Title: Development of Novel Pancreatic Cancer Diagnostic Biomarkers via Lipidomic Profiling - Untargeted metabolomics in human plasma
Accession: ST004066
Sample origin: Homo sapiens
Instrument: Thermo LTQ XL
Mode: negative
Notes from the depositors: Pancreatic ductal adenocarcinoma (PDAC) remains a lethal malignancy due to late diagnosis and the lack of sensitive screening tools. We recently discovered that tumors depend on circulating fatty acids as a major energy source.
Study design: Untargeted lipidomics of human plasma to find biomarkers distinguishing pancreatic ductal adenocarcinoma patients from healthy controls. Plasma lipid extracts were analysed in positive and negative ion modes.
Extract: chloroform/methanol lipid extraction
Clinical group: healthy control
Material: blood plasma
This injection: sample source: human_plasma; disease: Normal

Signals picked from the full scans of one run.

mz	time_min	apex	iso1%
238.9	3.40	8.6e4	-
297.2	3.40	6.4e4	-
229.2	3.40	6.2e4	-
316.9	3.40	6.0e4	-
130.0	3.40	5.3e4	-
164.9	3.40	4.7e4	-
243.2	3.46	1.3e5	-
257.2	3.51	9.3e4	-
512.3	3.52	1.3e5	-
586.3	3.54	6.0e4	-
319.2	3.58	8.7e4	-
562.3	3.58	8.6e4	-
378.2	3.66	2.2e5	-
538.3	3.67	4.2e5	27
473.3	3.67	3.8e5	30
187.1	3.67	6.9e4	-
269.2	3.68	8.2e4	-
249.1	3.74	1.5e5	-
201.1	3.75	4.9e4	-
612.3	3.78	2.0e5	-
285.2	3.79	1.2e5	-
588.3	3.80	5.3e5	31
524.3	3.80	2.9e5	28
500.3	3.81	2.7e5	27
295.2	3.83	7.6e4	-
564.3	3.84	1.7e6	29
476.3	3.86	4.6e5	23
554.3	3.87	1.1e5	-
145.1	3.90	5.8e4	-
379.2	3.93	3.8e5	-
333.2	3.93	9.4e4	-
608.3	3.93	8.0e4	-
542.3	3.93	7.2e4	-
369.2	3.94	8.2e4	-
452.3	3.94	8.1e4	-
181.0	3.95	7.7e4	-
201.1	3.95	4.9e4	-
313.3	3.98	9.9e4	-
159.1	3.98	5.6e4	-
566.3	4.00	1.3e5	-
530.3	4.01	1.3e5	28
540.3	4.05	3.6e6	28
480.3	4.05	4.9e4	-
452.3	4.07	2.2e5	22
339.2	4.12	1.1e5	-
297.2	4.13	2.5e5	-
566.3	4.14	1.5e6	29
478.3	4.16	1.7e5	-
556.3	4.16	8.7e4	-
301.2	4.17	1.0e5	-
634.3	4.17	5.8e4	-
159.1	4.17	4.7e4	-
271.2	4.20	9.1e5	16
339.2	4.20	6.5e4	-
229.2	4.20	5.7e4	-
277.2	4.22	7.8e4	-
436.3	4.25	2.0e5	-
524.3	4.26	1.9e5	-
173.1	4.29	1.3e5	-
187.1	4.29	6.8e4	-
159.1	4.29	5.1e4	-
554.3	4.30	1.5e5	-
297.2	4.30	7.9e4	-
103.0	4.31	1.2e5	-
360.3	4.31	8.5e4	-
113.0	4.32	7.6e5	-
465.3	4.32	1.1e5	-
169.0	4.32	5.0e4	-
249.0	4.33	1.2e5	-
462.3	4.33	7.9e4	-
353.3	4.33	4.7e4	-
526.3	4.36	1.3e5	-
327.2	4.38	1.3e6	24
363.2	4.38	2.3e5	-
395.2	4.38	9.7e4	-
735.6	4.38	7.2e4	-
569.4	4.40	8.5e4	-
201.1	4.40	5.1e4	-
669.6	4.42	7.0e4	-
552.4	4.43	6.4e4	-
303.2	4.44	7.1e5	22
479.4	4.44	1.3e5	-
659.5	4.44	1.7e5	-
349.3	4.46	1.1e6	20
351.3	4.46	3.3e5	-
181.0	4.46	1.5e5	-
359.3	4.47	4.1e5	-
313.3	4.48	2.5e5	-
339.2	4.48	8.2e4	-
279.2	4.49	1.0e6	18
299.3	4.49	2.8e5	-
369.3	4.49	1.3e5	-
325.2	4.49	1.2e5	-
363.2	4.50	1.7e5	-
480.3	4.52	4.1e5	24
329.2	4.53	1.2e5	-
568.4	4.54	1.8e6	29
744.4	4.55	1.1e5	-
558.3	4.55	8.0e4	-
91.0	4.56	9.3e4	-
213.0	4.56	7.3e4	-
250.1	4.56	6.2e4	-
636.3	4.56	5.3e4	-
465.3	4.60	9.0e5	30
493.4	4.60	7.5e4	-
145.1	4.60	6.3e4	-
243.2	4.60	5.4e4	-
173.1	4.61	1.6e5	-
187.1	4.61	8.2e4	-
159.1	4.61	6.0e4	-
285.2	4.61	4.9e4	-
257.2	4.61	4.5e4	-
201.1	4.61	6.5e4	-
229.2	4.62	5.3e4	-
329.2	4.63	1.1e5	-
299.3	4.68	2.8e5	20
479.3	4.68	8.0e4	-
103.0	4.70	8.2e4	-
363.3	4.71	1.2e5	-
464.3	4.72	2.3e5	-
441.4	4.74	2.9e5	-
297.2	4.74	9.6e4	-
507.4	4.74	8.4e4	-
255.2	4.74	3.8e5	-
327.3	4.74	3.4e5	-
355.3	4.74	2.9e5	-
369.3	4.74	2.3e5	-
249.0	4.74	2.2e5	-
313.3	4.74	1.3e5	-
353.3	4.74	1.0e5	-
301.2	4.74	1.0e5	-
381.3	4.74	8.8e4	-
316.9	4.74	8.7e4	-
593.5	4.74	8.3e4	-
367.3	4.74	7.9e4	-
339.3	4.74	7.9e4	-
395.4	4.74	7.2e4	-
325.3	4.75	8.6e4	-
393.3	4.78	1.1e5	-
113.0	4.79	1.2e6	-
181.0	4.80	2.8e5	-
317.2	4.80	1.9e5	-
331.3	4.81	2.2e5	-
281.2	4.82	1.6e6	18
327.3	4.82	3.0e5	-
409.4	4.82	1.7e5	-
493.3	4.82	1.1e5	-
139.0	4.82	8.5e4	-
341.3	4.83	2.7e5	-
421.4	4.83	1.2e5	-
425.4	4.84	1.3e5	-
344.3	4.84	9.3e4	-
397.4	4.85	2.8e5	-
393.3	4.88	1.8e5	-
334.3	4.88	1.7e5	-
229.2	4.90	7.0e4	-
243.2	4.90	6.0e4	-
257.2	4.90	5.9e4	-
169.0	4.90	5.1e4	-
187.1	4.91	8.2e4	-
201.1	4.91	7.2e4	-
215.2	4.91	5.8e4	-
159.1	4.91	4.9e4	-
377.3	4.96	1.7e6	22
379.3	4.96	5.5e5	20
387.3	4.96	4.4e5	23
404.3	4.96	2.9e5	-
346.2	5.00	7.4e5	19
103.0	5.00	1.0e5	-
564.3	5.01	6.4e5	34
91.0	5.08	5.8e4	-
411.4	5.09	1.5e5	-
465.3	5.14	5.3e4	-
344.0	5.15	4.0e4	-
201.1	5.18	8.0e4	-
229.2	5.18	7.4e4	-
145.1	5.18	6.2e4	-
243.2	5.18	5.8e4	-
173.1	5.19	1.8e5	-
187.1	5.19	9.8e4	-
159.1	5.19	6.7e4	-
257.2	5.19	6.4e4	-
215.2	5.19	5.6e4	-
169.0	5.22	6.3e4	-
293.2	5.23	5.4e4	-
383.4	5.28	1.5e5	-
411.4	5.28	1.4e5	-
397.4	5.28	1.3e5	-
327.3	5.28	6.4e4	-
393.2	5.28	6.3e4	-
381.3	5.28	5.8e4	-
409.4	5.28	5.6e4	-
283.3	5.29	4.3e5	19
370.3	5.29	1.1e5	-
329.3	5.29	1.0e5	-
249.0	5.29	6.7e4	-
395.4	5.29	5.1e4	-
367.2	5.31	1.2e5	-
425.4	5.31	7.2e4	-
372.3	5.33	9.5e4	-
